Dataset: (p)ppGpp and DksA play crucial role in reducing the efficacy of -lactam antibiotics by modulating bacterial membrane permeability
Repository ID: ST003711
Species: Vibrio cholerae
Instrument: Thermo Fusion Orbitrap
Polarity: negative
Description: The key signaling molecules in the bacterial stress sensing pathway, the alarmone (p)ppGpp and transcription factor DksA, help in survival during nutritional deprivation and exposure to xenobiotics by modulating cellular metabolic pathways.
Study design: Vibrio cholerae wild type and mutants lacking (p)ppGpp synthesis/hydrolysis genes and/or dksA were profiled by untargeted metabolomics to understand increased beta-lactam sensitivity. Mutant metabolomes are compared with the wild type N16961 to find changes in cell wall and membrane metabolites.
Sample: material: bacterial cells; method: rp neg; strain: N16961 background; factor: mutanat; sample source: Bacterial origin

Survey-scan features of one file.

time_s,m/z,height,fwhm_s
108,264.0103,5.1e3,9
108,118.9325,4.4e3,44
108,361.8725,4.2e3,25
108,153.8999,4.1e3,46
108,177.0404,4.0e3,37
108,192.9588,3.8e3,21
108,141.0556,3.5e3,21
109,179.9362,2.5e4,175
109,288.1204,1.1e4,12
109,357.8730,4.2e3,21
109,162.9334,3.6e3,16
111,160.0614,3.3e4,11
111,297.9007,7.1e3,50
111,247.8925,6.1e3,18
111,218.8758,5.6e3,64
111,291.8838,4.4e3,41
111,330.1308,3.5e3,11
111,326.8468,3.4e3,11
111,74.0245,2.9e3,14
111,112.0038,2.9e3,12
113,277.9369,3.0e4,11
113,337.8537,1.4e4,9
113,248.9834,1.3e4,11
113,272.9608,1.3e4,11
113,244.9617,1.3e4,11
113,287.8712,1.0e4,9
113,267.9689,8.1e3,7
113,326.9609,7.4e3,12
113,276.9784,7.2e3,9
113,204.9730,6.9e3,9
113,322.9218,6.7e3,9
113,373.9193,6.5e3,7
113,159.0298,5.8e3,18
113,228.9841,5.3e3,7
113,160.8926,5.2e3,172
113,343.8936,4.3e3,37
113,163.0400,4.1e3,120
113,284.9165,4.0e3,9
115,252.9968,3.0e4,9
115,172.9622,2.8e4,11
115,250.9787,2.3e4,11
115,335.8566,2.2e4,9
115,296.9148,1.9e4,11
115,327.9138,1.9e4,11
115,231.0148,1.8e4,7
115,285.8741,1.6e4,11
115,161.0091,1.6e4,11
115,261.8511,1.2e4,133
115,279.8394,1.2e4,7
115,174.9592,9.9e3,7
115,214.9286,9.7e3,9
115,395.9012,8.7e3,11
115,301.9375,8.7e3,9
115,377.8961,8.0e3,11
115,345.8853,7.3e3,11
115,212.9806,6.7e3,7
115,295.9045,6.5e3,28
115,283.9134,6.5e3,41
115,267.8954,5.6e3,7
115,133.0505,5.6e3,19
115,92.9278,5.5e3,39
115,146.9340,5.0e3,58
115,511.7923,4.8e3,39
115,254.9215,4.8e3,9
115,309.9086,4.4e3,9
115,403.8788,4.2e3,28
115,183.9131,3.8e3,23
116,355.9142,1.0e4,11
116,444.8413,4.9e3,9
116,367.9066,3.9e3,41
116,178.9489,3.8e3,39
118,257.9138,3.2e4,175
118,136.8629,1.0e4,9
118,488.8288,8.5e3,14
118,289.8856,7.2e3,64
118,330.8994,5.4e3,48
118,238.9317,5.2e3,41
118,307.8960,5.0e3,42
118,378.9187,4.8e3,32
118,294.9537,4.4e3,14
118,159.8867,4.3e3,16
118,235.9089,4.0e3,18
118,291.8652,3.7e3,51
118,165.8439,3.3e3,9
118,363.8932,3.3e3,12
120,215.1038,1.4e4,18
120,198.9364,1.2e4,73
120,146.9613,1.1e4,30
120,91.0145,1.0e4,21
120,265.9509,5.8e3,30
120,90.7737,4.9e3,23
120,247.8848,4.3e3,11
120,282.8802,4.0e3,18
120,343.9061,3.9e3,11
120,443.8310,3.3e3,12
120,297.8618,3.3e3,9
122,137.0355,2.2e4,12
122,316.9480,1.3e4,14
122,375.8781,1.3e4,48
122,164.9474,1.3e4,51
122,225.0171,1.0e4,7
122,439.8887,7.5e3,46
122,240.9027,7.5e3,16
122,394.8911,5.4e3,42
122,193.0353,5.2e3,159
122,203.8444,4.6e3,11
122,263.9556,4.5e3,11
122,396.8914,4.4e3,11
122,327.9205,3.2e3,16
122,393.0568,2.9e3,12
123,132.8677,3.3e4,27
123,180.9732,3.2e4,83
123,224.9214,2.3e4,175
123,267.9995,2.3e4,9
123,188.0564,2.3e4,12
123,314.0049,2.0e4,9
123,91.0140,1.5e4,44
123,398.0486,1.3e4,16
123,163.8973,1.1e4,55
123,292.9090,1.1e4,50
123,424.8182,1.0e4,14
123,335.9870,9.7e3,7
123,365.8838,9.1e3,62
123,302.8989,8.4e3,50
123,324.8809,8.2e3,14
123,179.9811,5.8e3,73
123,159.8938,5.6e3,97
123,242.0073,5.2e3,7
123,320.8865,4.9e3,12
123,345.9426,4.5e3,7
123,231.9436,4.5e3,30
123,329.8387,3.9e3,12
125,248.9606,2.7e4,41
125,142.9961,1.0e4,19
125,119.9074,8.4e3,44
125,390.9400,7.8e3,7
125,443.8656,7.1e3,46
125,223.9629,6.6e3,140
125,330.9951,6.5e3,7
125,384.9356,5.6e3,11
125,213.8732,5.3e3,48
125,428.9780,4.9e3,9
125,189.8615,3.3e3,9
125,195.8552,3.1e3,25
125,377.0056,3.0e3,28
127,149.0243,4.1e3,51
129,224.8270,1.5e4,14
129,291.9665,7.7e3,9
129,161.8940,3.2e3,19
131,233.9470,3.2e4,11
131,232.9885,2.8e4,9
131,251.9131,2.6e4,9
131,355.9451,2.6e4,7
131,329.9294,2.5e4,11
131,257.9475,2.5e4,9
131,300.9920,2.3e4,7
131,278.9321,2.2e4,9
131,218.9446,2.2e4,9
131,206.9153,2.0e4,9
131,236.9688,1.7e4,9
131,223.9790,1.6e4,11
131,282.9710,1.6e4,9
131,301.8955,1.6e4,9
131,199.9419,1.5e4,9
131,176.9750,1.4e4,11
131,268.9594,1.4e4,9
131,268.9032,1.3e4,7
131,196.9599,1.2e4,9
131,379.9120,1.1e4,9
131,286.9321,1.1e4,9
131,288.9656,1.0e4,7
131,253.9102,1.0e4,9
131,284.9318,1.0e4,9
131,284.8383,9.7e3,16
131,265.9188,9.3e3,9
131,391.9003,7.4e3,14
131,217.9620,6.5e3,9
131,139.0013,6.5e3,11
131,246.9774,5.7e3,7
131,325.9351,5.5e3,9
131,245.9472,5.2e3,11
131,217.9520,5.1e3,7
131,440.9226,5.0e3,11
131,446.8569,4.8e3,9
131,285.9496,4.6e3,7
131,252.9946,4.2e3,11
132,204.9935,2.9e4,9
132,274.9764,2.0e4,11
132,282.8412,1.4e4,14
132,151.0260,1.2e4,11
132,298.9305,1.1e4,9
132,397.9169,1.1e4,9
132,378.8694,1.0e4,11
132,423.9326,1.0e4,9
132,233.9345,8.3e3,9
132,346.9195,7.7e3,9
132,325.0892,7.1e3,7
132,198.9570,4.7e3,9
132,141.0192,3.9e3,18
132,112.0038,2.7e3,23
134,204.0337,1.4e4,12
134,554.1236,7.7e3,27
134,193.8155,4.2e3,12
134,373.2093,4.2e3,11
134,264.9474,4.0e3,11
136,90.9930,1.2e4,30
136,308.0990,6.2e3,14
136,194.8557,6.2e3,74
136,301.9192,3.9e3,27
136,159.8867,3.8e3,32
136,181.9376,3.1e3,12
138,147.0298,1.8e4,19
138,214.8925,5.3e3,94
138,347.0594,4.8e3,18
138,155.0097,4.6e3,55
138,336.8909,3.9e3,14
139,229.8743,2.9e4,133
139,226.9093,1.6e4,97
139,416.8469,9.3e3,35
139,196.9438,5.5e3,35
139,269.9066,5.3e3,101
139,207.9761,5.3e3,115
139,291.8837,4.8e3,88
139,146.9340,4.5e3,97
139,343.9062,4.5e3,27
139,437.8314,4.0e3,28
139,213.8832,3.9e3,28
139,177.8447,3.9e3,9
139,274.8590,3.3e3,34
139,179.8418,2.8e3,18
141,303.9137,3.4e4,161
141,150.9827,1.9e4,124
141,218.0670,1.1e4,11
141,102.9486,1.0e4,104
141,123.9463,9.2e3,74
141,492.8058,5.7e3,71
141,219.9312,5.6e3,138
141,118.9325,5.0e3,37
141,311.8520,4.9e3,19
141,247.8926,4.5e3,50
141,186.9339,4.0e3,11
141,232.9445,3.4e3,9
141,178.9489,3.2e3,11
141,135.0302,2.7e3,16
143,128.9594,2.3e4,120
143,242.8876,1.3e4,94
143,195.9679,1.0e4,147
143,323.9004,9.7e3,58
143,189.8706,7.5e3,58
143,365.8889,4.5e3,32
143,282.8802,4.3e3,34
143,171.8319,2.6e3,14
143,162.9334,2.6e3,11
145,180.0665,2.0e4,11
145,72.9929,1.8e4,149
145,90.9926,1.8e4,19
145,275.9188,1.1e4,99
145,229.0355,8.7e3,18
145,316.0416,7.7e3,9
145,229.9373,7.6e3,120
145,324.9891,7.1e3,9
145,182.9193,6.1e3,53
145,199.8869,5.3e3,94
145,363.8931,4.4e3,69
145,146.0457,4.3e3,23
145,324.9426,3.8e3,12
145,257.9190,3.6e3,37
145,246.8865,2.7e3,18
146,387.9849,7.5e3,12
146,369.8439,5.3e3,50
146,238.0254,4.9e3,7
146,391.8880,4.5e3,88
146,456.8786,3.3e3,11
146,201.1132,3.2e3,41
146,246.9265,3.1e3,21
146,158.0458,2.8e3,18
148,279.0391,2.6e4,12
148,275.0100,1.4e4,7
148,127.8701,1.4e4,101
148,88.9879,1.1e4,99
148,203.9366,9.6e3,85
148,281.0362,7.3e3,11
148,165.8943,4.6e3,34
148,350.8584,4.6e3,44
148,223.9022,4.4e3,27
148,304.8695,4.3e3,25
148,342.8250,4.3e3,83
148,172.9578,3.9e3,9
148,216.8699,3.1e3,21
150,311.0499,1.2e4,12
150,231.8714,1.1e4,149
150,224.9089,6.1e3,129
150,141.0192,3.8e3,28
150,296.9477,3.6e3,32
150,188.8876,3.1e3,11
152,199.0379,1.4e4,7
152,283.9134,5.3e3,99
152,291.8651,3.7e3,23
152,173.1182,3.3e3,32
152,165.8439,3.2e3,18
152,181.9471,3.1e3,16
152,258.9520,2.9e3,12
154,134.0470,2.7e4,18
154,228.9603,2.2e4,211
154,127.0399,1.1e4,23
154,182.9000,4.6e3,94
154,263.8557,4.2e3,73
154,511.7922,4.1e3,37
154,228.9634,3.2e3,101
154,218.8763,3.2e3,55
154,475.8376,3.1e3,21
154,595.6637,2.8e3,14
154,297.8617,2.8e3,11
155,267.8481,3.1e4,168
155,125.8730,2.3e4,101
155,353.8962,1.6e4,103
155,307.8959,7.0e3,32
155,171.0298,7.0e3,16
155,421.8837,6.9e3,209
155,141.0555,5.1e3,48
155,385.8679,4.5e3,28
155,336.0605,3.3e3,11
155,324.8591,3.2e3,27
155,247.8849,3.2e3,67
155,129.8671,3.0e3,14
157,209.8338,2.1e4,97
157,187.8735,1.2e4,96
157,320.9039,8.7e3,88
157,213.8732,6.6e3,12
157,433.8368,5.6e3,19
157,292.8701,4.6e3,27
157,208.9367,4.4e3,16
157,387.1148,3.8e3,16
157,433.8713,3.4e3,19
157,303.8962,3.2e3,12
159,146.9233,3.0e4,50
159,228.9047,6.6e3,35
159,91.2346,6.3e3,19
159,261.0284,5.9e3,9
159,157.8629,5.0e3,96
159,330.8993,4.6e3,96
159,420.8688,4.2e3,42
159,240.9288,3.6e3,18
159,560.7933,3.5e3,23
159,191.9299,3.4e3,19
159,112.0402,2.8e3,14
161,90.9952,1.1e4,18
161,185.8656,6.7e3,156
161,155.8655,3.4e3,19
161,257.9548,3.4e3,35
161,227.8790,2.4e3,19
162,229.0831,5.1e3,12
162,183.9131,3.4e3,60
162,164.0352,3.3e3,18
162,314.8520,3.3e3,23
162,155.0712,2.9e3,11
164,275.0100,1.9e4,9
164,321.0155,9.1e3,11
164,136.8629,8.1e3,21
164,276.0177,7.6e3,7
164,286.9084,5.0e3,168
164,362.9411,4.6e3,23
164,628.0563,4.2e3,11
164,359.8712,4.2e3,50
164,377.8439,4.1e3,32
164,94.9249,4.1e3,27
164,265.8901,4.0e3,21
164,322.8870,2.4e3,14
166,220.1469,8.3e3,99
166,360.0718,4.3e3,9
166,244.9855,4.1e3,28
166,509.7964,3.5e3,19
166,247.9238,3.3e3,46
166,278.8534,3.3e3,39
166,181.9379,3.3e3,19
168,90.9934,1.7e4,12
168,177.0404,4.5e3,28
168,365.8494,4.2e3,39
168,188.8613,3.9e3,19
168,316.8747,3.5e3,35
168,222.8423,3.2e3,25
169,91.0143,1.9e4,27
169,297.0860,6.2e3,9
169,196.9439,5.6e3,48
169,209.0043,5.6e3,21
169,199.0976,4.1e3,42
169,107.9937,3.0e3,27
169,105.9357,3.0e3,12
169,91.0545,2.8e3,28
169,152.9253,2.3e3,18
171,210.9497,1.1e4,165
171,91.0116,9.8e3,14
171,424.8183,9.2e3,97
171,184.9160,8.8e3,101
171,220.8453,5.4e3,83
171,191.9315,4.6e3,21
171,182.8966,4.3e3,163
171,324.9427,3.3e3,9
173,375.8781,1.7e4,101
173,115.0147,4.6e3,80
